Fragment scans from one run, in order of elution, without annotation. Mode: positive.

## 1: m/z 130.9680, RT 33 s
#m/z height
84.9605 285
85.9420 39
86.0979 999
104.9641 50

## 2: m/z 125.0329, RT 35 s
#m/z height
84.9599 999
102.9857 93
106.0284 82
125.0299 130

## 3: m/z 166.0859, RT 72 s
#m/z height
84.9601 68
85.0646 56
107.0497 58
120.0818 999
121.0837 73
125.9896 81
131.0500 44
148.0833 76
149.0089 51
149.0615 110
166.0884 531

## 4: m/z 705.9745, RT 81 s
#m/z height
248.9115 59
270.9557 68
300.8553 77
308.9625 53
353.8378 59
362.9474 80
366.8536 90
374.9973 62
381.4590 148
489.3797 74
513.4628 71
562.0190 71
573.0729 53
595.9614 77
602.0322 108
622.0032 53
644.0075 999
652.0383 68
662.9107 80
685.9747 71
686.2159 49
705.9825 232

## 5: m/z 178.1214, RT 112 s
#m/z height
84.9601 56
119.0502 223
131.0029 62
154.9441 56
178.1242 999

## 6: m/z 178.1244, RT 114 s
#m/z height
91.0521 61
117.0355 25
119.0491 203
120.0529 30
127.9952 34
132.0021 33
150.0134 43
154.9433 25
159.0624 32
160.9844 30
178.1240 999

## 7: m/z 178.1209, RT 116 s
#m/z height
84.9591 40
91.0570 106
106.9804 30
119.0512 174
131.9261 18
132.0075 20
145.9445 37
150.0111 24
159.9418 24
168.9184 22
178.1233 999

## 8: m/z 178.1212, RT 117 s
#m/z height
91.0558 118
119.0486 192
136.9424 50
146.9570 52
149.0171 98
154.9952 59
159.9445 79
178.1241 999

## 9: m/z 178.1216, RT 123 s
#m/z height
84.9592 26
91.0533 109
109.9711 59
119.0495 178
120.0419 45
140.9618 27
149.0161 33
153.0666 42
153.9566 37
158.9687 22
167.0149 29
173.9838 24
175.9861 32
178.1249 999

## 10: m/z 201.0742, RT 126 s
#m/z height
112.9595 83
128.9502 119
133.9741 67
138.0322 78
145.9430 54
146.9592 44
158.9579 42
172.9521 80
176.9680 150
178.9961 54
179.1187 88
188.9359 47
190.9229 54
196.9644 42
201.0731 999

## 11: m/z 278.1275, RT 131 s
#m/z height
116.0670 38
161.8910 36
166.9951 25
180.1111 34
183.9144 37
186.9180 28
191.0669 23
203.9385 19
205.0105 24
215.9157 26
233.1385 43
236.1449 24
245.0988 31
246.9161 53
249.0483 36
251.0720 36
251.9119 35
259.1147 999
260.1212 79
261.1884 22
276.1400 20
278.1282 317

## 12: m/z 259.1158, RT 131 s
#m/z height
230.0681 49
233.0656 51
234.9472 60
259.1170 999

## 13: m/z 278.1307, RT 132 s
#m/z height
116.0710 29
140.9982 35
154.9447 28
166.9439 32
205.0544 60
220.9409 25
227.9785 38
233.9676 21
237.9136 50
238.9207 36
259.1155 999
260.1174 44
278.1292 357

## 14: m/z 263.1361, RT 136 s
#m/z height
119.0909 38
205.0516 19
207.0289 21
241.2567 13
245.1024 13
256.9429 14
261.0094 25
261.1301 999
263.1360 265

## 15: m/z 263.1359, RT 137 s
#m/z height
261.1309 999
263.1355 214

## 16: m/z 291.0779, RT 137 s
#m/z height
137.0172 53
147.9851 64
151.0046 57
162.0760 51
177.0440 45
178.0496 59
205.0077 45
207.0645 68
221.0661 57
227.2015 64
229.1174 59
231.0879 45
248.0329 62
251.0786 127
286.8688 74
289.0887 999
289.1315 68
291.0775 414

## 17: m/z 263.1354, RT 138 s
#m/z height
121.0934 12
144.0002 15
152.9796 11
193.0709 11
200.1692 11
261.1307 999
263.1348 229

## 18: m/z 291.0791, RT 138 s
#m/z height
117.0037 71
135.1188 57
159.0326 45
161.8869 57
171.0264 45
203.0432 47
211.9765 73
220.8089 42
222.0205 51
230.9462 59
231.0799 204
235.0241 59
236.0005 40
239.0753 42
240.0876 65
245.9963 65
247.0825 81
266.9953 45
284.9557 77
287.9972 79
289.0899 999
289.3086 44

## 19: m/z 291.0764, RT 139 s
#m/z height
81.0714 42
84.9560 34
144.0860 45
171.0580 37
181.0867 41
201.0851 47
221.0613 49
227.2062 52
231.0834 102
238.9270 40
243.9969 31
247.0688 51
248.0420 47
265.0992 32
275.8887 38
277.0782 27
281.9066 47
289.0896 999

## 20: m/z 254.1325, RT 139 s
#m/z height
87.0456 193
89.0607 507
103.0404 999
103.0773 52
119.0703 90
131.0727 329
133.0856 632
134.0924 97
147.0620 163
151.0930 92
170.9306 60
177.1112 64
207.1255 582
208.1267 99
219.1227 58
235.1143 150
236.1264 77
237.0762 54
239.0892 77
239.1514 924
240.8710 56
254.1329 62

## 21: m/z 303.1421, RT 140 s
#m/z height
97.1007 54
109.1023 40
115.0755 69
202.8709 49
234.9734 80
240.0377 42
243.0836 76
256.8842 51
277.0051 54
280.0208 42
303.1423 999

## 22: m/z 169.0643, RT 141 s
#m/z height
109.0644 51
113.0377 59
126.9790 71
127.0719 53
127.9714 43
138.0456 51
139.0439 67
139.9817 43
145.0220 47
149.9742 109
151.0970 45
160.0568 999
169.0640 43

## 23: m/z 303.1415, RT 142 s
#m/z height
89.0621 65
103.0379 42
107.0886 38
132.9641 44
156.0358 36
174.9333 33
177.0102 44
188.0829 35
189.1109 62
202.8724 38
223.1530 33
229.0359 42
231.0851 33
237.0110 65
257.0687 51
279.9883 44
280.7304 36
281.0553 35
284.9995 33
298.1235 42
301.1245 38
303.1421 999

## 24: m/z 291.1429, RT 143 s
#m/z height
101.0617 50
106.0662 72
123.0727 68
144.1036 48
147.0724 62
167.0990 41
174.1210 75
206.9274 44
213.8722 50
225.0577 48
227.2022 37
232.1096 39
232.2347 46
237.9158 42
259.1114 151
266.9106 75
271.9272 50
289.1973 62
291.1420 999

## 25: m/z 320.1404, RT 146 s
#m/z height
80.0659 56
131.0699 54
131.9791 44
152.9989 56
171.9581 54
180.8440 47
181.1358 63
201.0021 46
202.0741 58
216.2664 54
216.9383 47
218.1099 49
254.0332 44
261.1280 152
263.1051 52
275.1083 320
277.0914 102
279.0363 46
283.2684 44
301.1215 47
303.1405 249
320.1385 999

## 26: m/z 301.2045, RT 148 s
#m/z height
89.0602 341
90.0634 20
133.0869 292
134.0899 15
161.0659 12
177.1126 149
178.1174 16
195.1219 26
221.1340 15
239.1486 26
283.1754 999
284.1776 127
285.1836 17

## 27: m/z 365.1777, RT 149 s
#m/z height
99.1209 34
148.1151 24
171.1408 30
184.1634 33
207.0577 34
208.0907 26
220.9875 28
222.9772 25
231.0597 25
232.7395 40
233.0716 36
277.0949 70
307.9750 34
316.9354 28
321.1242 173
345.1194 28
347.1354 52
347.1670 617
348.1707 91
363.1270 35
363.1631 25
365.1796 999

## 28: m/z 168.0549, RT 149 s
#m/z height
84.9585 95
117.0389 120
125.9859 67
126.0458 122
133.0336 140
135.0520 77
139.0498 75
143.9941 127
148.0328 49
159.0131 60
166.0717 77
168.0572 999

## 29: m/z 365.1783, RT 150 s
#m/z height
89.0973 22
120.0920 33
145.0217 20
168.0351 27
172.1480 31
189.0396 25
207.0493 24
267.0619 29
277.0916 30
279.0096 25
283.0898 21
296.8300 26
303.2265 31
319.1092 30
321.1231 24
337.2101 23
341.1156 24
343.8851 25
345.7448 26
347.1696 354
363.1682 119
365.1797 999

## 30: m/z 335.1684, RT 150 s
#m/z height
132.0237 64
137.0997 69
144.0687 58
172.0871 64
183.0389 56
202.0355 69
207.0553 77
221.0745 64
223.9764 61
227.1994 72
231.1207 122
247.0482 103
259.0070 58
293.0099 58
303.0905 50
303.1394 620
304.1440 119
315.0738 50
332.2151 53
333.1118 564
333.1600 146
335.1667 999

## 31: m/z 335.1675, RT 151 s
#m/z height
103.0372 32
117.9971 36
203.0432 45
215.0773 27
220.0268 26
228.2047 33
249.0318 29
269.9600 29
271.0200 29
274.1378 26
291.0840 31
292.1046 37
293.0345 29
303.1410 420
304.1446 36
312.8575 36
315.0790 39
327.1652 46
330.9997 27
333.1172 251
333.1824 25
335.1677 999

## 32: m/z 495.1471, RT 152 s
#m/z height
142.9363 50
197.0306 66
225.9741 50
274.8858 123
297.9014 90
312.1484 76
321.0443 57
327.1456 78
337.1460 55
337.8363 55
345.1420 135
365.1164 83
369.1094 59
370.2112 69
375.1963 211
387.4209 74
415.1897 81
447.2396 57
450.1159 76
457.0108 59
493.1444 57
495.1505 999

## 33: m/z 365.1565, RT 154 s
#m/z height
261.1324 13
319.1367 22
363.1622 999
365.1581 481

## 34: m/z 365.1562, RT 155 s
#m/z height
305.1573 83
306.1637 11
363.1623 999
365.1591 231

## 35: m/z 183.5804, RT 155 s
#m/z height
93.0706 27
97.9687 24
100.9910 26
104.0207 26
113.9624 46
123.0810 20
126.0441 245
139.0537 287
140.9525 43
141.9614 38
145.0178 109
148.0576 153
154.9951 38
159.9711 32
161.0657 999
162.0683 43
163.0270 97
164.0319 33
165.0234 24
167.1080 37
175.0275 41
181.0394 39

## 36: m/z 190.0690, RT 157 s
#m/z height
103.0382 92
113.0981 85
122.0412 116
135.0504 173
161.0656 639
167.0065 146
167.0466 82
190.0691 999

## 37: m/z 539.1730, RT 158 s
#m/z height
111.0839 51
195.0666 93
200.1034 51
227.0124 48
230.9246 46
235.1280 45
239.0857 40
286.9109 45
295.1206 41
342.0630 51
347.3108 51
364.0269 58
387.1969 41
405.9952 45
419.2249 61
433.1235 37
437.1786 46
438.2377 50
439.2436 65
495.9751 38
537.1637 78
539.1752 999

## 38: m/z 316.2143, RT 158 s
#m/z height
89.0660 122
102.0875 157
114.9498 75
124.1280 96
128.1051 55
206.9128 78
207.0301 46
212.9744 90
215.9626 64
231.0341 49
237.9715 46
247.0426 90
254.0283 46
261.0240 73
267.8776 93
296.1818 84
299.2809 75
316.2143 999

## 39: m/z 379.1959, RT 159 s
#m/z height
181.0370 56
182.0790 52
189.9725 60
217.9789 54
219.8744 44
243.9344 42
244.9480 74
245.0413 44
256.2157 46
263.0862 56
265.9516 60
269.9324 42
281.1342 82
292.0596 44
304.1031 64
319.1369 233
320.1436 50
332.2046 44
341.2344 52
347.1731 54
377.1429 999
379.1953 653

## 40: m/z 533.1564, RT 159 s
#m/z height
247.0953 68
257.9835 61
275.8174 66
287.1515 52
309.1208 54
341.0373 64
362.9659 54
380.0467 61
393.1925 52
397.0654 68
416.2556 61
435.1439 66
437.2376 999
438.2387 220
439.2424 97
444.0324 97
451.2227 66
452.9232 59
453.1529 59
454.1908 76
531.1852 83
533.1492 468

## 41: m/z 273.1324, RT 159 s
#m/z height
109.0494 71
109.0996 78
124.0415 69
129.0545 105
130.0118 69
158.0090 71
176.9442 51
180.9556 100
202.8738 64
230.8902 59
253.2145 66
264.9106 61
268.9203 47
271.1458 54
273.1320 999

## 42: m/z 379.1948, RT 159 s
#m/z height
81.0601 80
97.9937 80
103.0392 57
155.1230 87
205.0658 94
210.9381 94
230.9941 114
233.0715 67
243.9360 74
257.0524 111
267.9425 87
297.9909 74
319.1441 77
344.2695 57
347.1765 158
355.0970 70
363.7965 121
373.0103 107
377.1429 402
379.1917 999

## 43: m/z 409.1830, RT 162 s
#m/z height
145.0160 10
266.7550 10
275.1066 15
331.1765 12
339.2176 12
349.1901 13
363.1567 17
391.1887 11
407.1894 999
409.1837 784

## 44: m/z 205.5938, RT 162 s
#m/z height
100.9926 75
117.0437 42
126.0459 116
127.0503 29
130.0476 31
133.0173 38
138.9390 27
139.0522 279
145.0210 153
147.0493 27
152.0633 30
160.0573 70
161.0647 894
162.0670 27
163.0292 331
163.0627 30
171.0331 30
181.0376 57
183.0783 999
183.9225 30
189.0444 171
192.0970 35

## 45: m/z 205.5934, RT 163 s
#m/z height
119.0036 81
124.9911 39
126.0404 39
131.0675 51
139.0526 237
140.0568 46
145.0184 155
148.0561 124
152.0635 38
159.0450 43
160.0566 165
161.0639 743
163.0282 140
174.0687 64
181.0401 127
183.0776 999
185.0746 39
189.0421 139
192.7921 40
195.0445 38
201.1472 75

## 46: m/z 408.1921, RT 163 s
#m/z height
349.1841 481
350.1902 85
408.1922 999

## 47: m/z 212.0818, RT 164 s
#m/z height
90.9069 60
97.1030 70
124.0186 50
126.0450 48
139.0538 81
151.1087 64
160.0599 83
161.0686 101
183.0819 136
190.0683 77
195.1217 35
197.1574 39
206.0174 37
212.0815 999

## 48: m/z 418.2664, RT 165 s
#m/z height
89.0611 381
103.0364 823
103.0767 252
106.0729 236
147.0648 313
177.1133 236
235.1195 503
273.0997 206
279.1489 465
295.1731 313
314.1807 206
327.9582 252
332.9912 259
339.2104 290
347.9421 221
353.1822 839
354.1844 259
363.1240 214
363.1629 717
370.9958 191
399.1877 999
416.2125 336

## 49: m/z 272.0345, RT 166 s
#m/z height
92.0505 125
108.0454 127
109.0472 13
110.0617 12
116.0286 54
120.0565 15
156.0117 999
157.0145 90
158.0099 38
272.0338 62

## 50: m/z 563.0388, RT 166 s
#m/z height
116.0268 16
156.0101 47
175.1105 16
177.1228 20
250.0068 20
271.0313 89
272.0401 17
273.0301 38
283.2644 18
291.3618 18
292.9375 22
293.0141 999
293.7747 18
294.0174 136
295.0096 106
311.0268 79
347.0042 19
439.0321 18
481.2641 28
503.1262 18
506.9448 16
549.2584 31

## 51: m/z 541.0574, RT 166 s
#m/z height
92.0508 11
108.0460 33
156.0113 457
157.0132 50
158.0095 29
205.0520 10
269.1127 15
271.0323 999
271.9918 12
272.0332 82
273.0272 113
273.0719 11
274.0308 18

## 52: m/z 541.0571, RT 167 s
#m/z height
108.0468 53
116.0280 22
156.0122 467
157.0160 38
158.0108 18
271.0324 999
272.0348 108
273.0286 96
274.0325 13

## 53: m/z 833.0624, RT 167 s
#m/z height
271.0313 25
293.0136 999
294.0168 123
295.0086 75
311.0269 15
563.0381 141
564.0429 38
565.0377 25

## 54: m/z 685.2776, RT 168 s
#m/z height
89.0608 120
133.0868 208
156.0122 80
157.0157 15
177.1126 95
221.1349 28
265.1670 24
271.0297 87
272.0328 17
283.1772 13
327.2040 29
371.2286 14
415.2538 999
416.2558 192
417.2553 35

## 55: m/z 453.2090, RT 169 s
#m/z height
187.0593 10
319.1340 10
393.2017 20
450.0007 13
451.2157 999
453.2116 632

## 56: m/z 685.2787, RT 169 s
#m/z height
89.0614 156
90.0642 30
91.0820 20
133.0863 290
134.0924 31
156.0128 108
157.0251 18
158.0096 24
177.1122 120
221.1338 30
265.1587 19
271.0315 135
273.0256 31
309.1851 20
327.2095 34
415.2554 999
416.2600 216
417.2598 66
437.2409 22
594.5978 20
622.0400 23
639.2300 19

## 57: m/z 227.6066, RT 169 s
#m/z height
116.0664 32
117.0396 31
119.0024 72
135.0538 31
139.0544 124
145.0179 267
148.0592 94
161.0648 583
163.0294 387
174.0753 138
181.0383 41
183.0790 381
186.9576 54
189.0443 170
201.0459 35
204.9666 34
205.0407 53
205.0913 999
206.0925 48
207.0529 647
207.0894 34
225.0640 46

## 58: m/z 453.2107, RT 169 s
#m/z height
393.2104 106
394.2109 16
451.2148 999
453.2125 161

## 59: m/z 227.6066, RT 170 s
#m/z height
113.0367 55
117.0398 112
126.0430 102
138.9377 87
139.0524 176
143.0020 77
145.0173 150
148.0554 55
152.0552 82
160.0603 58
161.0629 455
163.0306 180
174.0709 63
181.0401 82
183.0789 606
184.0817 92
189.0458 283
205.0909 999
207.0551 485
208.0527 75
208.0960 130
225.0639 77

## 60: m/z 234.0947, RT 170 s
#m/z height
126.0435 71
139.0330 60
143.0048 75
146.0391 62
147.0385 154
148.0579 68
152.0568 73
156.0424 68
160.8379 101
161.0636 188
163.0270 71
179.0788 53
182.0568 90
183.0764 111
189.0462 73
194.9423 56
204.0718 60
205.0123 68
205.0972 133
212.0818 64
229.9433 77
234.0955 999

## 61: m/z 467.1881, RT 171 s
#m/z height
145.0249 38
189.0425 22
199.0689 23
203.1483 28
232.0849 22
248.1127 28
276.0370 31
282.8734 21
286.0333 22
289.0969 22
310.9996 24
337.0956 20
363.1678 33
364.0488 27
387.7935 24
396.0366 34
407.1908 67
408.1844 60
409.1711 22
445.9785 20
465.1948 999
467.1880 498

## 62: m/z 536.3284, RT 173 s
#m/z height
87.0459 254
89.0490 91
117.0913 96
131.0749 102
133.0868 257
140.0861 143
157.9873 85
163.0938 82
175.0975 149
177.1135 146
227.0991 82
255.1098 108
305.1591 114
363.1499 88
364.1375 85
395.2288 85
467.3006 93
469.5331 134
483.2881 280
509.0292 85
523.2753 99
536.3300 999

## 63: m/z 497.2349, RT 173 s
#m/z height
363.1671 17
393.2083 25
451.2166 26
467.7186 11
495.2412 999
497.2355 738

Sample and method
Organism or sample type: Homo sapiens
Instrument: maXis
Study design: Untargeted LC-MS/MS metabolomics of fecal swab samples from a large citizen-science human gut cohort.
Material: feces
Clinical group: unhealthy (not otherwise specified)
Extract: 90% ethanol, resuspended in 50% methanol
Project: AmericanGut3K dataset
